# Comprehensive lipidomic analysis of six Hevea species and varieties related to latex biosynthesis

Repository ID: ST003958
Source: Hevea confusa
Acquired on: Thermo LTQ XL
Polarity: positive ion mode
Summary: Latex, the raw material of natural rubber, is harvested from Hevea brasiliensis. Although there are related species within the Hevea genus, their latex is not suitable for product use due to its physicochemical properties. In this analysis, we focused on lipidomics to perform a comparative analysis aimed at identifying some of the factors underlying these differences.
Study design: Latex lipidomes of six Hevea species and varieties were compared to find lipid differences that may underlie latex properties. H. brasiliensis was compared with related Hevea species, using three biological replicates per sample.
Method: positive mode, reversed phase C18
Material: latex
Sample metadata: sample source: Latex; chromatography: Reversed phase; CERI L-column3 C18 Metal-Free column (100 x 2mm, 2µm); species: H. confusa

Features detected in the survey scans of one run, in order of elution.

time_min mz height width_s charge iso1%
29.48 1063.0 6.1e4 16 1 75
29.54 1004.3 3.1e4 88 1 35
29.61 1075.0 2.7e4 16 1 72
29.74 883.3 3.0e4 101 - -
29.74 1499.3 1.7e4 24 1 105
29.74 762.3 1.2e4 172 - -
29.81 1258.6 1.6e4 207 - -
29.81 595.2 1.2e4 120 - -
29.88 975.3 1.3e4 136 - -
29.88 745.3 1.1e4 237 - -
29.94 928.2 1.3e4 104 - -
30.14 927.2 1.6e4 165 - -
30.14 808.2 1.3e4 249 1 48
30.21 595.2 1.2e4 48 - -
30.28 497.2 1.3e4 113 - -
30.48 355.1 1.2e4 48 - -
31.27 791.2 2.4e4 6 - -
31.27 883.3 1.7e4 10 - -
31.33 513.8 1.7e4 17 - -
31.34 481.9 1.3e4 12 - -
31.34 379.0 1.3e4 3 - -
31.41 379.0 1.5e4 13 - -
31.44 378.9 1.1e4 11 - -
31.52 468.8 6.0e4 12 - -
31.52 513.8 2.5e4 13 - -
31.52 404.8 1.7e4 25 - -
31.52 573.9 1.5e4 12 - -
31.57 408.8 3.0e4 12 - -
31.57 363.8 1.1e4 13 - -
31.60 359.8 1.1e4 18 - -
31.75 468.8 3.3e4 3 - -
31.75 408.8 1.6e4 4 - -
31.75 513.8 1.4e4 4 - -
